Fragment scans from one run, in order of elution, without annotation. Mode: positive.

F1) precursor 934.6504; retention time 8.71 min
Strong, >10%	227.2014, 931.6592, 934.6520
Weak, <10%	115.0839, 133.0880, 155.1104, 228.2046, 229.2068, 285.1533, 517.3863, 878.5941, 930.6730, 932.6019, 932.6820

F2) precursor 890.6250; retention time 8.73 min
Strong, >10%	227.1997, 228.2036, 890.6240
Weak, <10%	200.1728, 229.2073, 355.2151, 450.2709, 574.4102, 886.6573, 887.6022, 887.6518, 887.7559, 888.6161, 888.6542

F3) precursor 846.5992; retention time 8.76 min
Strong, >10%	227.2005, 228.2035, 846.5998
Weak, <10%	229.2066, 230.2093, 842.6404, 843.5837, 844.5892

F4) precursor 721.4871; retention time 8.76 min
Strong, >10%	239.1251, 533.3799, 719.5024, 721.4877
Weak, <10%	189.1154, 227.1282, 249.1087, 443.2649, 465.2448, 466.2453, 505.3523, 511.3989, 534.3881, 718.5004

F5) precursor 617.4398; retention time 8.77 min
Strong, >10%	333.1659, 363.2147, 617.4384
Weak, <10%	124.0860, 149.1316, 189.1081, 269.2402, 309.1993, 311.2592, 334.1675, 334.2057, 345.2085, 409.3494, 615.4265

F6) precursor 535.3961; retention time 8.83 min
Strong, >10%	282.2807, 535.3965
Weak, <10%	85.0662, 140.1094, 252.2683, 263.2425, 268.2528, 281.2962, 283.2806, 298.2704, 305.2066, 532.3746, 533.3788, 533.3966

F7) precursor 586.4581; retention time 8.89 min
Strong, >10%	301.1419, 397.3454, 411.3602, 412.3635
Weak, <10%	95.0851, 129.0571, 241.0821, 302.1457, 303.1563, 305.1679, 317.1720, 329.2050, 398.3513, 413.3736

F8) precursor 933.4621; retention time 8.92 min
Strong, >10%	89.0611, 119.0530, 133.0863, 145.0687, 147.0470, 159.1028, 163.0783, 177.1120, 189.0933, 207.1043, 233.1191, 251.1304, 355.0688, 933.4634

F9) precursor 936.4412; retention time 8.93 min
Strong, >10%	89.0593, 115.0754, 119.0521, 133.0854, 163.0764, 177.1129, 207.1020, 933.6719, 933.9581, 936.4409
Weak, <10%	165.0554, 239.0946, 251.1317, 299.0607

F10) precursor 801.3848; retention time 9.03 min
Strong, >10%	89.0611, 119.0521, 133.0866, 147.0476, 163.0786, 167.0539, 177.1118, 207.1046, 225.0430, 239.0943, 251.1298, 299.0628, 355.0699, 799.5761

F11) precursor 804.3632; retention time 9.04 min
Strong, >10%	89.0611, 119.0522, 167.0544, 177.1116, 801.5630, 804.3613
Weak, <10%	133.0842, 145.0668, 159.1009, 207.1030, 283.1770, 307.2640, 800.5634, 802.5437

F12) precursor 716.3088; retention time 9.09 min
Strong, >10%	431.2754, 716.3095
Weak, <10%	119.0530, 133.0848, 147.0467, 167.0538, 177.1133, 207.1061, 234.1165, 239.0939, 361.2323, 429.2602, 713.5183, 714.5417

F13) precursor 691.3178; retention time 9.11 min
Strong, >10%	89.0586, 119.0540, 133.0865, 145.0655, 147.0478, 163.0783, 167.0567, 195.0490, 207.1069, 239.0954, 299.0675, 347.2152, 377.2291, 689.5000

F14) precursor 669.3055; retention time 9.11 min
Strong, >10%	119.0514, 133.0851, 145.0691, 147.0478, 149.0980, 163.0790, 167.0558, 207.1030, 239.0957, 385.2297, 386.2384, 401.2297, 667.4937, 667.5482

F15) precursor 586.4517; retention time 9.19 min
Strong, >10%	209.1139, 263.1451, 277.1398, 301.1790, 302.1825, 303.1827, 305.1734, 329.2069, 331.1884, 583.4438
Weak, <10%	167.0585, 267.0684, 306.1886, 582.8468

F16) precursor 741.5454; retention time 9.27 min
Strong, >10%	741.5464
Weak, <10%	119.0529, 133.0854, 177.1118, 227.2022, 228.2018, 255.2315, 256.2344, 257.2379, 401.2302, 402.2291, 431.2715, 485.2865, 486.2820

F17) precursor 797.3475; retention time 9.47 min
Strong, >10%	207.1073, 797.3461
Weak, <10%	89.0599, 119.0528, 133.0867, 147.0483, 163.0799, 167.0552, 177.1127, 225.0431, 239.0944, 793.5931, 795.5763, 795.6208

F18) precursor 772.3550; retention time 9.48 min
Strong, >10%	89.0608, 119.0528, 133.0860, 147.0474, 163.0791, 167.0548, 177.1129, 189.0932, 191.0719, 207.1053, 225.0429, 239.0949, 251.1298, 355.0692

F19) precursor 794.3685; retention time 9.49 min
Strong, >10%	89.0604, 119.0524, 133.0837, 147.0466, 149.0419, 163.0770, 191.0684, 207.1049, 251.1325, 281.2480, 299.0627, 309.2776, 791.5720, 792.5870

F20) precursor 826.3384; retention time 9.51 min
Strong, >10%	119.0515, 133.0855, 147.0468, 163.0782, 207.1035, 239.0963, 826.3344
Weak, <10%	89.0601, 145.0678, 159.0992, 167.0551, 177.1110, 225.0428, 299.0651

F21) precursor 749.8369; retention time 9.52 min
Strong, >10%	119.0525, 133.0858, 147.0483, 163.0785, 167.0575, 177.1115, 239.0940, 277.1417, 281.2449, 310.2859, 355.0586, 438.2303, 469.2867, 747.5341

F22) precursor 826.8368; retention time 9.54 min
Strong, >10%	119.0530, 826.8368
Weak, <10%	89.0600, 133.0850, 147.0479, 163.0770, 167.0551, 189.0938, 207.1043, 239.0911, 251.1296, 255.2327, 299.0642, 823.5703

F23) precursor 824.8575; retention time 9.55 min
Strong, >10%	89.0601, 119.0518, 133.0862, 145.0664, 147.0466, 148.0483, 163.0769, 167.0550, 177.1111, 189.0973, 207.1031, 225.0412, 239.0921, 251.1291

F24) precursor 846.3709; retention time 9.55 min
Strong, >10%	89.0600, 119.0522, 133.0853, 147.0473, 163.0774, 177.1106, 207.1046, 239.0944, 433.3430, 842.3298, 842.8323, 843.3273, 843.6238, 843.8323

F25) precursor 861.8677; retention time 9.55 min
Strong, >10%	89.0604, 119.0525, 133.0852, 147.0469, 163.0794, 167.0553, 177.1127, 189.0946, 207.1032, 239.0941, 251.1304, 857.6329, 858.6288, 859.6275

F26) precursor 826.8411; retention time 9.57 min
Strong, >10%	89.0603, 119.0532, 133.0862, 826.8376
Weak, <10%	115.0755, 120.0541, 147.0498, 163.0766, 167.0559, 177.1132, 207.1053, 221.1383, 239.0956, 255.2294

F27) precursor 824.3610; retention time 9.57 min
Strong, >10%	89.0610, 119.0523, 133.0862, 147.0473, 163.0782, 167.0552, 177.1130, 189.0959, 207.1050, 239.0947, 241.0962, 251.1321, 255.2310, 822.5655

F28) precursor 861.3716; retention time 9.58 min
Strong, >10%	119.0527, 133.0853, 147.0475, 163.0781, 165.0588, 167.0580, 177.1149, 207.1051, 221.0844, 239.0953, 251.1309, 857.6342, 858.6364, 859.6347

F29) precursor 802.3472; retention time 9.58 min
Strong, >10%	89.0615, 119.0535, 133.0869, 147.0473, 163.0790, 167.0539, 177.1120, 189.0949, 207.1059, 225.0439, 239.0935, 251.1321, 299.0578, 359.0260

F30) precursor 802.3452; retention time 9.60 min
Strong, >10%	89.0603, 119.0532, 133.0884, 147.0475, 163.0781, 165.0566, 177.1109, 207.1058, 239.0956, 240.0943, 251.1283, 299.0596, 799.5840, 800.5994

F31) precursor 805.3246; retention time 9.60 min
Strong, >10%	133.0859, 227.2005, 255.2294, 283.2637, 803.5948, 805.3254
Weak, <10%	89.0606, 119.0524, 147.0492, 148.0493, 163.0799, 207.1040, 239.0947, 801.5803

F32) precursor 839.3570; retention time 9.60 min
Strong, >10%	89.0605, 119.0522, 133.0844, 145.0677, 147.0467, 163.0788, 177.1098, 207.1044, 225.0429, 239.0932, 251.1322, 295.1538, 837.5946, 837.6456

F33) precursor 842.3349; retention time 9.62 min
Strong, >10%	119.0525, 163.0772, 207.1051, 842.3353
Weak, <10%	89.0585, 133.0894, 145.0699, 147.0463, 149.0476, 167.0555, 251.1374, 299.0638, 839.5523, 839.6172

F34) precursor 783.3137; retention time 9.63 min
Strong, >10%	119.0529, 147.0466, 207.1055, 255.2292, 781.5989, 783.3110
Weak, <10%	115.0792, 133.0847, 163.0800, 167.1058, 240.0951, 501.2825, 657.2250, 781.5567

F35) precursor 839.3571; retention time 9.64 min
Strong, >10%	89.0614, 115.0763, 119.0523, 120.0546, 133.0854, 146.0742, 147.0479, 159.1036, 163.0804, 165.0595, 167.0546, 207.1031, 239.0942, 251.1303

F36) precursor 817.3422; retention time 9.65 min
Strong, >10%	115.0753, 119.0534, 133.0861, 147.0465, 163.0793, 167.0562, 177.1129, 239.0955, 293.1735, 782.8168, 813.6025, 814.6036, 815.0709, 815.5936

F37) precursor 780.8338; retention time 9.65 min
Strong, >10%	89.0618, 117.0907, 119.0533, 133.0871, 147.0475, 163.0792, 167.0534, 177.1285, 207.1039, 251.1279, 255.2293, 256.2390, 307.1953, 777.5719

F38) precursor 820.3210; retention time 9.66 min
Strong, >10%	189.0967, 207.1039, 817.6151, 818.5872, 820.3196
Weak, <10%	89.0618, 121.0516, 133.0835, 163.0789, 187.1088, 225.0405, 239.0999, 251.1280, 816.5960

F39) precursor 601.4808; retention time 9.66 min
Strong, >10%	151.0745, 261.1461, 262.1499, 263.1601, 309.2803, 344.2274, 346.2081, 347.2194, 599.4564, 601.4806
Weak, <10%	209.0736, 264.1697, 275.1635, 343.2190

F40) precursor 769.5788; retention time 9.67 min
Strong, >10%	769.5786
Weak, <10%	109.1027, 151.1149, 227.2008, 228.2023, 255.2325, 256.2348, 283.2643, 284.2655, 446.2932, 485.2847, 486.2928, 487.3078, 515.3328

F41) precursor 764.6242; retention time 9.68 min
Strong, >10%	227.2007, 255.2321, 283.2626, 284.2667, 445.2944, 760.7957, 761.2982, 761.7975, 762.2976
Weak, <10%	228.2022, 233.0767, 256.2342, 761.5680, 764.6187

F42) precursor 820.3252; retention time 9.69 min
Strong, >10%	119.0523, 133.0852, 147.0474, 159.1023, 167.0574, 283.2620, 818.6125, 820.3215
Weak, <10%	177.1630, 207.1068, 251.1298, 284.2638, 355.0756, 817.6205

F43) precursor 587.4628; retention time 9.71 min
Strong, >10%	193.1275, 331.2230, 587.4625
Weak, <10%	121.0687, 233.1080, 234.1171, 261.1462, 283.2642, 303.1924, 329.2018, 332.2257, 333.2358, 536.3494, 584.4386

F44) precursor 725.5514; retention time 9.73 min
Strong, >10%	725.5524
Weak, <10%	87.0427, 101.0701, 133.0921, 149.0912, 207.1340, 227.1977, 256.2383, 401.2311, 413.2686, 417.2268, 429.2639, 686.8026, 723.5648

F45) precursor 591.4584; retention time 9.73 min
Strong, >10%	283.2676, 591.4581
Weak, <10%	87.9779, 123.0779, 145.0984, 151.1060, 233.0335, 235.1328, 279.1603, 284.2650, 327.3380, 565.8696, 588.5568, 589.4399

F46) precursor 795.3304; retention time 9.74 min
Strong, >10%	89.0600, 119.0527, 133.0896, 147.0474, 163.0774, 177.1133, 207.1028, 223.1719, 226.0476, 485.2864, 487.3008, 513.3361, 793.4926, 793.5936

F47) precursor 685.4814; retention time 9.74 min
Strong, >10%	87.0453, 117.0900, 127.0783, 149.0980, 151.1103, 175.1327, 261.1698, 347.2159, 375.2079, 431.2749, 432.2765, 457.2730, 682.5226, 683.5370

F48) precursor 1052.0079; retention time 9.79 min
Strong, >10%	89.0600, 119.0531, 133.0856, 145.0657, 147.0459, 163.0789, 177.1118, 189.0947, 207.1049, 208.1069, 225.0430, 239.1500, 251.1305, 1052.0009

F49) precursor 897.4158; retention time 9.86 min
Strong, >10%	89.0606, 119.0524, 133.0859, 147.0471, 159.1006, 163.0789, 167.0556, 177.1124, 189.0946, 207.1038, 225.0431, 239.0932, 251.1305, 299.0617

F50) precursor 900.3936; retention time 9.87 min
Strong, >10%	119.0509, 900.3929
Weak, <10%	89.0603, 133.0856, 145.0671, 147.0476, 163.0784, 167.0547, 177.1128, 189.0927, 207.1049, 239.0947, 251.1299, 897.6778

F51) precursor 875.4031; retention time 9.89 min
Strong, >10%	89.0612, 119.0524, 133.0857, 147.0467, 163.0787, 167.0556, 177.1126, 189.0950, 207.1039, 208.1059, 239.0949, 251.1292, 299.0621, 355.0685

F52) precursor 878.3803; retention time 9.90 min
Strong, >10%	878.3799
Weak, <10%	89.0598, 115.0755, 119.0521, 133.0847, 147.0461, 163.0786, 167.0547, 177.1105, 189.0921, 207.1030, 239.0942, 251.1275, 283.1762

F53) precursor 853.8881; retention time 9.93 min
Strong, >10%	89.0622, 115.0752, 119.0520, 133.0861, 147.0471, 163.0771, 167.0546, 177.1135, 189.0926, 207.1036, 225.0399, 233.1174, 239.0948, 251.1324

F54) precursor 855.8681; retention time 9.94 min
Strong, >10%	855.8668
Weak, <10%	89.0602, 119.0534, 133.0858, 147.0466, 163.0759, 167.0548, 177.1113, 207.1029, 225.0448, 233.1205, 239.0914, 853.6039, 853.6445

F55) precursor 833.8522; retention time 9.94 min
Strong, >10%	833.8541
Weak, <10%	89.0608, 119.0517, 133.0834, 147.0455, 163.0785, 167.0537, 189.0956, 207.1040, 208.1068, 225.0443, 233.1205, 251.1274, 831.6173

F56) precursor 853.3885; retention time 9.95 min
Strong, >10%	89.0615, 119.0539, 133.0843, 134.0855, 147.0500, 189.0910, 195.0552, 207.1043, 239.0934, 243.9411, 359.0345, 849.8359, 851.5281, 851.6507

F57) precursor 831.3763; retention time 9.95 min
Strong, >10%	89.0609, 115.0767, 119.0527, 133.0840, 159.1002, 163.0763, 189.0954, 207.1075, 226.9511, 239.0955, 251.1279, 348.9817, 827.8511, 828.8340

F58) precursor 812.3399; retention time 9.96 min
Strong, >10%	133.0832, 200.9519, 208.1537, 226.9507, 263.1281, 336.9246, 352.8989, 404.9144, 470.8243, 472.8964, 507.6105, 726.2017, 809.9677, 812.3415

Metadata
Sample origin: Homo sapiens
MS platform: maXis
Run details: side: Right; time: clinic visit; method: reverse phase C18, ESI positive, maXis Impact HD; treatment: immunosuppressant therapy after organ transplant; material: face skin swab; extract: methanol 100%; clinical group: transplant recipients, chronic illness
Data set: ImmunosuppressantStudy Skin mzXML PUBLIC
